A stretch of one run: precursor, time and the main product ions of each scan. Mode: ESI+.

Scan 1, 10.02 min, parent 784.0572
781.8443=37 781.5151=69 781.1774=100 780.8397=78 679.4535=32 621.4105=33 563.3726=48 505.3298=44 447.2874=51 389.2458=38 233.1711=34 175.1316=52 157.1032=23 117.0893=46

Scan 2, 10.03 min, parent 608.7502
565.3582=47 563.3776=85 505.3328=89 497.3144=54 447.2897=68 433.2685=42 423.3602=74 391.2296=44 389.2461=70 186.1227=42 175.1311=100 157.1213=49 117.0893=89 87.0427=52

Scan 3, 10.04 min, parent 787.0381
787.0361=100 785.5308=8 737.4946=6 679.4557=6 621.4127=10 563.3707=11 506.3333=4 505.3307=12 447.2877=12 389.2474=11 186.1223=6 175.1308=7 157.1013=5 117.0894=10

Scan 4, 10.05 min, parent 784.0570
781.8438=49 781.5173=80 781.1760=100 780.8411=96 737.4958=37 679.4525=58 621.4125=77 563.3712=83 505.3317=74 447.2880=96 389.2488=69 233.1721=52 175.1313=79 117.0887=86

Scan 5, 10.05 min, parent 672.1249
669.4395=54 668.7629=73 637.4050=45 623.3919=41 593.3824=41 563.3649=46 361.2172=41 175.1311=83 157.1205=50 133.0833=71 117.0884=100 115.0736=48 89.0597=67 87.0425=47

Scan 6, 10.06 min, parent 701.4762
698.4524=78 698.1194=77 697.7839=45 563.3741=24 371.0947=32 359.0238=43 356.0686=25 355.0662=100 299.0589=28 223.0619=38 177.1098=22 175.1325=34 117.0893=46 87.0432=24

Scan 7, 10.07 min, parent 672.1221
668.7629=33 563.3695=36 505.3234=51 477.2988=48 447.2831=33 389.2460=45 233.1709=33 175.1305=47 157.1185=38 133.0821=65 117.0891=100 99.0781=44 89.0582=48 87.0422=48

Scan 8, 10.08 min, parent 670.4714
668.7704=67 668.4308=88 668.0994=100 563.3700=26 505.3277=30 447.2796=25 433.2672=24 389.2415=25 175.1296=75 157.1199=42 133.0831=26 117.0885=58 115.0733=23 99.0779=30

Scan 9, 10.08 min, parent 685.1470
683.4392=65 683.1052=100 682.7706=89 679.4464=13 563.3631=15 505.3257=13 447.2819=20 389.2449=14 175.1302=15 157.1196=13 133.0822=21 117.0885=21 115.0741=12 87.0426=12

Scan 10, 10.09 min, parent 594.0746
579.3689=98 563.3699=91 521.3190=66 505.3301=92 504.3196=52 448.2841=52 447.2878=100 389.2450=81 347.1979=60 331.2028=53 310.3017=57 284.8110=51 157.1178=52 117.0891=83

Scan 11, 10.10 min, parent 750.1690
747.1403=37 507.3019=42 393.1994=43 233.1704=38 177.1071=66 175.1302=95 157.1196=80 144.0741=37 133.0838=87 117.0877=100 115.0727=65 99.0781=77 89.0572=41 87.0427=49

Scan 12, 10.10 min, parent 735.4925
732.4698=37 725.4472=34 711.4346=36 683.1083=44 461.2842=36 233.1690=53 175.1277=100 157.1203=39 144.0744=35 133.0826=87 117.0884=93 115.0725=37 99.0789=46 87.0417=50

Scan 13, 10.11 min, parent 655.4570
653.7528=62 653.4061=72 621.4087=36 447.2827=36 389.2433=54 375.2278=34 363.1923=35 233.1736=41 175.1288=70 157.1183=64 133.0822=57 117.0885=100 115.0721=48 99.0791=48

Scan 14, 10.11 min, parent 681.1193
679.4419=88 678.0920=73 677.7609=61 677.4404=39 659.0980=46 505.3124=42 447.2840=64 389.2405=52 175.1267=51 157.1204=44 133.0829=41 117.0883=100 115.0721=51 99.0785=62

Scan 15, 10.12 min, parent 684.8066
683.1038=100 682.7677=91 621.4072=10 563.3680=9 447.2805=13 440.2605=11 393.2014=11 389.2432=13 233.1717=12 175.1286=18 117.0891=18 115.0733=15 99.0780=11 87.0424=10

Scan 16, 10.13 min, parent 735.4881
732.4665=28 732.1304=36 667.4210=26 653.3839=27 637.3935=25 233.1674=35 177.1066=39 175.1285=49 157.1186=40 133.0826=60 117.0881=100 115.0724=42 99.0782=55 87.0403=30

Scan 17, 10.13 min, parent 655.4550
653.7494=51 653.4095=100 621.4067=28 505.3224=43 447.2810=44 425.2548=25 389.2433=37 363.1907=28 233.1697=26 175.1285=35 157.1197=25 133.0834=36 117.0875=50 99.0773=29

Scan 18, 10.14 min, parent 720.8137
718.1330=34 717.7925=49 717.4580=65 695.4380=28 391.2178=27 177.1073=32 175.1282=61 157.1175=38 133.0829=43 117.0880=100 115.0722=30 99.0771=42 89.0591=27 87.0423=33

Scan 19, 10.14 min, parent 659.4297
659.4290=100 621.4064=9 563.3655=9 505.3191=8 447.2822=9 425.2549=9 389.2413=10 363.1859=6 331.2055=7 305.1525=7 175.1279=9 157.1165=9 133.0816=9 117.0882=12

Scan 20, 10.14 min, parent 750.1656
747.4791=18 747.1375=35 746.8017=76 746.4696=100 607.3787=20 175.1262=34 166.0842=18 157.1167=37 133.0831=30 117.0893=58 115.0739=19 99.0777=41 89.0568=18 87.0418=29

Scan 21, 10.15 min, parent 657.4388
654.4152=50 654.0824=65 653.3950=47 621.4011=46 563.3613=37 505.3225=57 454.2743=42 447.2791=63 389.2459=50 175.1275=49 157.1157=40 117.0878=100 115.0721=53 89.0571=41

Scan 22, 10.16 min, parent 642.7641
639.3980=65 621.4069=61 607.3840=60 563.3645=67 505.3221=71 447.2778=92 435.2447=61 433.2685=55 389.2394=82 233.1681=63 175.1281=96 133.0825=72 117.0872=100 115.0723=53

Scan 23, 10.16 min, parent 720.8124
718.1252=44 717.7894=56 717.4562=34 709.4550=34 681.4213=35 233.1681=41 177.1072=32 175.1282=65 157.1185=46 133.0830=68 117.0872=100 115.0711=41 99.0765=35 89.0578=37

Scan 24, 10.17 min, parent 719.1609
717.4531=57 717.1146=100 716.7849=74 651.4080=43 521.3206=38 410.2461=40 233.1686=58 177.1084=61 175.1277=97 157.1194=43 133.0818=95 117.0880=95 115.0721=67 87.0410=64

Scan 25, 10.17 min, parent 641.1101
639.4027=39 639.0730=29 621.4071=34 609.3661=27 563.3583=30 505.3241=34 447.2817=60 435.2458=28 389.2413=35 377.2043=38 175.1276=50 133.0825=37 117.0875=100 99.0773=42

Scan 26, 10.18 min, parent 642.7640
621.4034=78 563.3611=73 505.3239=76 461.2795=45 447.2811=91 435.2464=46 433.2677=56 389.2392=66 377.2035=58 175.1275=93 157.1170=49 133.0825=78 117.0871=100 87.0400=46

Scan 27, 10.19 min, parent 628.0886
621.4014=32 563.3605=36 505.3314=38 447.2820=42 405.2320=31 389.2409=51 355.0625=35 223.0559=33 175.1290=60 157.1175=37 117.0882=100 115.0727=40 108.0821=40 99.0775=32

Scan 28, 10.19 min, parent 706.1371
703.1203=72 681.4240=40 623.3809=41 483.2937=40 461.2828=42 355.0645=51 233.1696=53 175.1290=71 157.1181=71 133.0828=98 117.0883=100 99.0778=54 89.0569=50 87.0417=49

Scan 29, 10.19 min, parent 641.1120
639.4041=83 639.0691=83 638.7336=100 621.4014=55 609.3647=57 563.3657=68 505.3200=62 447.2808=65 389.2406=60 233.1691=55 175.1280=67 133.0829=65 117.0876=93 99.0772=50

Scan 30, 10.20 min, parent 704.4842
702.7829=74 702.4438=64 702.1094=49 681.4238=43 579.3569=43 355.0596=100 299.0560=53 233.1690=47 177.1079=46 175.1275=75 133.0820=70 117.0874=72 115.0722=47 99.0777=66

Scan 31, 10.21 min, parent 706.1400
703.4493=29 703.1129=35 702.7805=54 695.4394=31 468.2913=28 449.2626=31 177.1077=28 175.1287=74 157.1171=61 133.0819=57 117.0882=100 115.0722=34 99.0782=45 89.0566=29

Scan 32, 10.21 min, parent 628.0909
621.4006=35 563.3659=42 505.3203=59 449.2620=36 447.2831=100 433.2670=42 391.2234=38 389.2460=56 177.1092=35 175.1284=53 157.1190=39 117.0879=43 115.0718=42 99.0774=30

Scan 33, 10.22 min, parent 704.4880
702.7875=62 702.4439=71 702.1139=63 653.3951=31 593.3751=33 355.0598=76 299.0564=48 177.1077=60 175.1298=63 157.1176=41 133.0830=53 117.0888=100 115.0719=43 99.0793=45

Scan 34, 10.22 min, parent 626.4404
624.0193=30 623.3820=7 623.0185=100 563.3669=8 541.0004=10 505.3262=11 449.2663=6 447.2822=9 389.2388=7 355.0635=6 177.1068=6 175.1288=13 157.1195=6 117.0869=9

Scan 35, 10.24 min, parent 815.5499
815.5487=100 737.4893=6 680.4536=4 679.4494=7 621.4070=8 564.3676=4 563.3663=10 505.3260=10 447.2834=11 389.2454=7 233.1704=4 186.1204=6 175.1308=9 117.0884=8

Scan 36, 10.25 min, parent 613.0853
593.3735=42 579.3680=40 563.3707=73 521.3259=45 505.3254=82 447.2846=88 433.2670=59 405.2372=52 389.2461=91 233.1669=39 175.1283=53 133.0839=49 117.0888=100 87.0417=69

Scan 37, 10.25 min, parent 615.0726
615.0697=100 579.3640=5 563.3623=7 505.3270=6 447.2836=9 446.2810=4 417.2559=4 389.2428=8 233.1708=4 175.1267=5 157.1183=6 133.0828=5 117.0888=11 115.0727=8

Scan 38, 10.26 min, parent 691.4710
688.4454=43 688.1090=40 665.4377=28 651.4249=29 505.3293=32 363.1974=32 190.8981=40 175.1295=47 157.1205=37 133.0831=70 117.0886=100 115.0735=44 99.0789=47 87.0422=44

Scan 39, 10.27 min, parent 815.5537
815.5522=100 737.4922=6 679.4503=7 621.4120=8 563.3686=9 505.3290=10 447.2892=10 389.2470=7 233.1720=5 186.1211=5 175.1304=7 157.1194=5 157.1010=5 117.0891=8

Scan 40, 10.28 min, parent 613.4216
579.3657=33 563.3732=46 521.3253=39 505.3291=60 463.2811=35 447.2883=100 405.2439=43 389.2459=54 388.2370=29 233.1702=35 175.1295=60 133.0838=44 117.0888=65 87.0436=33

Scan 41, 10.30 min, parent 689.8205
688.1134=84 687.7796=100 687.4432=92 679.4489=30 563.3623=37 505.3236=37 447.2865=30 389.2431=33 233.1732=22 175.1310=43 157.1209=31 133.0838=35 117.0892=76 99.0784=24

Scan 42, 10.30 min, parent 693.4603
693.4576=100 639.3867=6 621.4073=7 563.3697=8 505.3215=10 476.2948=9 447.2778=10 389.2454=9 186.1254=7 175.1299=7 157.1197=7 133.0844=6 117.0898=11 99.0797=6

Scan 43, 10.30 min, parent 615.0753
615.0755=100 563.3709=5 505.3267=6 475.2970=4 463.2799=4 447.2892=12 446.2904=5 417.2612=4 389.2448=7 380.2385=5 175.1322=5 133.0839=5 117.0908=4 115.0730=4

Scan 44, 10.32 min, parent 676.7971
673.4470=42 653.4068=40 621.4127=38 563.3691=57 505.3248=42 483.3034=39 447.2863=49 389.2480=31 175.1286=60 157.1191=36 133.0845=63 117.0891=100 115.0732=40 99.0789=40

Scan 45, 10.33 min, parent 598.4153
593.3817=49 563.3738=74 535.3433=42 505.3326=52 477.2997=51 453.2948=32 447.2920=81 438.2897=50 419.2573=52 389.2468=100 361.2176=34 331.2072=40 175.1310=69 117.0890=55

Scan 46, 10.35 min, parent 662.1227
659.1030=43 505.3312=45 491.3160=43 447.2885=50 419.2579=48 389.2444=47 177.1095=44 175.1306=97 157.1200=56 133.0833=68 117.0898=100 115.0732=62 99.0801=72 89.0594=51

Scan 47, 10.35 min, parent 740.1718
737.4889=78 737.1514=61 736.8152=44 736.4772=30 439.2755=28 403.2427=29 233.1725=33 177.1105=30 175.1306=60 157.1221=43 133.0843=52 117.0891=100 115.0728=34 99.0789=62

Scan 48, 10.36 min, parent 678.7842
678.7843=100 653.4023=6 621.4111=9 563.3732=7 505.3276=9 454.2754=6 447.2874=9 421.2360=6 389.2491=8 363.1935=8 175.1311=7 133.0841=6 117.0895=13 99.0795=6

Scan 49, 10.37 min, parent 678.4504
678.4492=100 621.4121=6 595.3614=4 563.3707=7 505.3291=7 483.2961=5 447.2871=10 425.2593=5 389.2438=6 175.1302=7 157.1210=5 133.0845=5 117.0893=8 99.0794=6

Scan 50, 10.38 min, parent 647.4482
644.4270=49 644.0942=50 623.3933=53 621.4080=58 607.4030=48 563.3776=51 447.2861=75 433.2747=50 391.2286=61 233.1735=64 175.1315=100 157.1213=70 117.0893=87 99.0788=81

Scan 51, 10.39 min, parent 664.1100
664.1086=100 621.4065=6 563.3719=8 505.3286=7 461.2899=6 447.2873=13 438.2865=7 433.2729=6 389.2465=7 175.1304=7 157.1197=5 133.0842=6 117.0892=9 99.0787=6

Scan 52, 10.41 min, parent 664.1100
664.1088=100 621.4142=8 609.3792=7 563.3688=6 519.3291=5 505.3290=9 490.3103=5 461.2884=7 447.2893=10 433.2707=6 389.2462=8 175.1307=7 133.0838=6 117.0905=7

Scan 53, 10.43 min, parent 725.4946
722.8084=39 722.4738=56 722.1400=64 721.8038=36 405.2439=31 233.1740=47 177.1097=32 175.1317=73 157.1192=49 133.0845=77 117.0889=100 115.0747=31 99.0793=57 87.0425=50

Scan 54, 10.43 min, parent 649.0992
649.0983=100 623.3920=6 621.4114=5 563.3702=7 505.3318=7 468.2979=5 449.2696=4 447.2894=9 439.2761=4 391.2260=5 389.2474=8 175.1311=5 157.1196=4 117.0890=10

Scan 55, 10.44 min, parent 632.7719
621.4161=100 579.3690=58 563.3710=74 521.3273=63 505.3289=80 447.2897=96 405.2411=61 389.2466=90 175.1314=72 157.1220=53 117.0900=92 115.0738=64 99.0792=67 89.0588=55

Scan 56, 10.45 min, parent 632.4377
621.4128=52 563.3711=73 505.3333=100 491.3132=38 447.2880=98 446.2855=44 417.2580=49 405.2406=62 389.2483=75 347.1988=48 175.1301=77 117.0895=87 115.0741=43 99.0798=39

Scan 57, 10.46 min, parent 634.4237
634.4225=100 621.4131=6 579.3683=3 563.3723=5 521.3250=4 505.3284=6 504.3275=4 463.2828=4 447.2885=7 389.2467=6 388.2412=4 175.1299=4 117.0899=7 115.0742=3

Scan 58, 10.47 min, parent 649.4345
649.4324=100 621.4109=8 563.3694=10 505.3349=12 497.8166=6 468.2971=7 449.2719=7 447.2878=14 439.2781=8 410.2520=6 391.2273=6 389.2481=12 175.1295=8 117.0901=9

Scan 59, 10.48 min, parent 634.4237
634.4227=100 621.4121=6 563.3724=5 505.3327=6 463.2855=5 447.2872=7 446.2868=4 417.2617=4 405.2426=5 389.2480=5 388.2426=4 175.1307=4 133.0835=4 117.0890=5

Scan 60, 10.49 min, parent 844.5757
844.5776=100 795.5338=5 790.5193=4 737.4954=6 679.4583=7 621.4109=9 563.3724=9 505.3281=9 447.2912=9 389.2489=9 186.1223=6 175.1311=6 157.1024=5 117.0893=7

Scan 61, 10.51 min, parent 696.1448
693.1241=41 692.7933=60 651.4260=36 477.2992=36 447.2916=38 419.2558=38 233.1729=43 175.1305=85 157.1209=68 133.0847=51 117.0896=100 115.0738=49 99.0795=66 87.0447=45

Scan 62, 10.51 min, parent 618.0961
616.5825=17 615.5756=34 558.0117=38 540.0024=100 477.9840=35 475.9876=23 455.9797=19 447.2883=13 419.2601=14 415.9681=17 413.9706=13 393.9686=16 389.2455=12 117.0893=18

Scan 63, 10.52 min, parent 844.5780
844.5775=100 795.5386=5 790.5272=6 790.1844=5 737.4982=7 679.4551=9 621.4139=8 563.3734=10 505.3291=9 447.2890=10 389.2470=8 186.1217=6 157.1020=6 117.0891=8

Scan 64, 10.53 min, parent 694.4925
692.7888=72 692.4564=72 692.1208=60 679.4512=38 621.4182=38 563.3760=33 505.3314=41 447.2910=44 175.1305=46 157.1203=63 133.0835=37 117.0895=100 99.0795=37 87.0425=36

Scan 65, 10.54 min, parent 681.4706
679.4493=92 678.7881=43 678.4499=85 678.1172=57 651.4213=43 637.4086=42 579.3697=43 475.3044=45 447.2921=43 419.2576=48 175.1317=54 157.1211=55 133.0836=61 117.0892=100

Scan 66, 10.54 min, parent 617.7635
615.5754=42 558.0147=29 540.0009=100 505.3314=17 477.9855=44 477.2996=14 475.9900=21 455.9829=19 447.2895=28 419.2598=15 393.9645=20 389.2452=18 175.1314=14 117.0897=22

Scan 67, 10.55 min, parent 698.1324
698.1313=100 621.4167=6 563.3703=7 505.3314=6 461.2857=5 447.2895=6 433.2733=6 389.2469=6 175.1310=8 157.1204=8 133.0845=6 117.0895=11 99.0796=7 87.0440=5

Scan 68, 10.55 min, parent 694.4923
692.7913=67 692.4569=90 692.1212=81 679.4532=53 621.4107=40 505.3282=35 447.2916=59 389.2482=49 233.1732=48 190.9010=47 175.1310=73 157.1207=41 133.0847=37 117.0897=100

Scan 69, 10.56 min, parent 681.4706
679.4547=79 678.4442=69 621.4115=58 607.3970=49 563.3724=50 505.3300=51 447.2853=56 175.1305=57 157.1212=51 133.0838=46 117.0898=100 115.0740=54 99.0794=60 89.0587=46

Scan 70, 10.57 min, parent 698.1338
698.1316=100 679.4539=9 621.4120=6 563.3708=9 505.3304=8 483.2997=6 454.2783=5 447.2903=8 425.2562=5 396.2394=5 389.2492=8 175.1307=9 117.0896=11 99.0796=7

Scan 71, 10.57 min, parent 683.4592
683.4570=100 679.4528=4 621.4105=4 563.3737=4 505.3320=8 491.3135=4 490.3112=4 447.2912=8 389.2455=5 190.8983=4 175.1308=5 133.0840=7 117.0902=12 115.0730=4

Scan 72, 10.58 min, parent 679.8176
678.1174=59 677.7762=63 677.4390=79 621.4213=59 563.3736=63 505.3290=54 447.2903=55 403.2477=51 233.1721=61 175.1309=72 157.1210=67 151.0842=50 117.0901=100 115.0741=63

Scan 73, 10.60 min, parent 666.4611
663.4410=73 563.3724=37 449.2706=37 447.2899=58 439.2751=34 405.2421=35 395.2494=37 389.2484=55 347.2049=36 175.1299=79 117.0897=100 115.0736=39 99.0804=39 89.0597=42

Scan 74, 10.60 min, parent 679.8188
678.1141=58 677.7779=75 677.4388=78 621.4141=52 563.3741=65 505.3326=55 447.2904=71 389.2478=49 233.1713=44 175.1312=100 157.1203=42 133.0837=51 117.0899=90 99.0795=62

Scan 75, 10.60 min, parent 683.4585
683.4572=100 679.4602=7 621.4161=6 563.3718=6 505.3309=9 490.3091=5 461.2877=6 447.2896=7 389.2467=5 377.2107=5 175.1316=6 157.1210=5 133.0837=6 117.0900=7

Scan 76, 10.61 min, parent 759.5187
756.8358=43 756.4945=87 756.1656=72 755.8248=82 579.3600=35 233.1726=44 175.1321=88 157.1207=76 133.0844=73 117.0895=100 115.0743=65 99.0791=46 89.0580=34 87.0436=41

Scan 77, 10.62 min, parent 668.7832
668.7814=100 621.4121=7 565.3484=5 563.3737=7 505.3284=8 475.3019=5 449.2690=5 447.2881=7 410.2555=6 391.2269=5 389.2479=7 388.2396=5 117.0894=10 115.0737=5

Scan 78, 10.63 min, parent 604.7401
604.7392=100 601.5253=4 563.3715=5 549.3623=4 505.3305=4 491.3164=5 447.2909=7 433.2724=4 431.2734=3 402.2578=3 389.2490=5 375.2315=3 373.2380=3 117.0890=3

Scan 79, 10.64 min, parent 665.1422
623.3899=42 621.4146=56 563.3715=44 505.3311=82 497.3161=40 449.2716=60 447.2895=71 439.2784=51 389.2465=58 381.2341=40 233.1701=41 175.1304=67 157.1203=57 117.0893=100

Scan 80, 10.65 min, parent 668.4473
668.4458=100 623.3906=4 621.4154=4 563.3746=4 505.3304=4 497.3131=4 447.2865=5 439.2787=4 391.2264=4 389.2465=5 175.1310=4 157.1210=4 117.0894=6 99.0782=3

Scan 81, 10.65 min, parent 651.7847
649.0948=50 637.4088=55 621.4091=54 563.3708=62 505.3315=85 447.2853=70 446.2819=52 417.2618=58 405.2462=58 389.2488=62 233.1724=49 175.1320=100 117.0898=92 99.0786=64

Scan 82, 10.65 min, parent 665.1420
663.4372=44 662.7723=41 621.4160=63 565.3548=56 563.3710=57 505.3332=86 468.2991=46 449.2679=48 447.2904=81 391.2292=49 389.2483=70 175.1312=64 157.1207=48 117.0902=100

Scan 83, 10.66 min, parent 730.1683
727.4791=97 727.1485=85 726.8128=92 432.2661=46 403.2440=60 233.1730=51 177.1108=47 175.1315=62 157.1217=62 133.0851=95 117.0889=100 115.0739=53 99.0796=61 89.0583=56

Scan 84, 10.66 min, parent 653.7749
653.7706=100 637.4131=4 621.4167=5 563.3701=6 505.3299=5 447.2913=7 446.2814=4 405.2425=4 389.2496=5 388.2422=3 175.1307=6 157.1206=4 117.0897=6 115.0738=3

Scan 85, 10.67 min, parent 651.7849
563.3725=50 521.3251=42 505.3307=54 463.2821=43 447.2896=72 446.2842=50 405.2435=52 389.2497=58 388.2401=41 233.1720=41 175.1313=65 157.1190=39 117.0898=100 115.0740=51

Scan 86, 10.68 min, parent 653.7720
653.7717=100 637.4057=3 621.4106=4 563.3719=5 505.3326=5 463.2866=3 447.2863=6 446.2799=4 417.2621=5 389.2457=6 388.2396=4 157.1200=3 117.0895=8 115.0740=3

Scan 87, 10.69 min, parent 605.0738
605.0734=100 603.4075=9 549.3615=3 505.3255=4 491.3133=3 460.2905=3 447.2875=4 433.2709=5 431.2762=3 389.2455=4 375.2325=4 371.2392=4 117.0887=3 115.0745=3

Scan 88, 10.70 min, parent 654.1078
654.1053=100 637.4050=6 621.4135=8 563.3709=5 521.3233=5 505.3305=8 447.2899=8 446.2827=7 438.2860=5 409.2647=5 405.2427=5 389.2485=8 175.1325=6 117.0903=9

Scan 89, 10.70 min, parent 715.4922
713.1385=43 712.8086=100 712.4717=96 712.1414=57 695.4426=36 651.4254=37 482.3087=33 475.3029=41 447.2924=35 405.2407=41 391.2273=38 175.1312=72 157.1217=43 117.0893=83

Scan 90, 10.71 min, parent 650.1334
637.4102=49 621.4122=66 579.3704=42 563.3706=58 505.3294=78 463.2830=53 447.2922=100 446.2841=53 417.2606=58 405.2440=44 389.2487=57 175.1314=70 157.1209=47 117.0903=99

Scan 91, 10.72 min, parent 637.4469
621.4120=81 593.3804=59 563.3711=82 505.3335=87 477.2984=85 447.2892=93 424.2687=64 419.2608=55 389.2478=92 331.2069=60 313.1961=64 233.1721=67 175.1320=79 117.0893=100

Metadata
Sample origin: Rattus norvegicus
Mass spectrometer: impact
Study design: Untargeted LC-MS/MS metabolomics of rat cecal contents arranged in a 96-deep-well plate, with blank wells interleaved between samples.
Preparation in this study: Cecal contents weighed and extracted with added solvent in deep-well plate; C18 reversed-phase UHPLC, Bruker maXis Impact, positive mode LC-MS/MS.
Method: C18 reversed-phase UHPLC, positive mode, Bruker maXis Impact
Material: cecal content
Keywords: GNPS, Metabolomics
Repository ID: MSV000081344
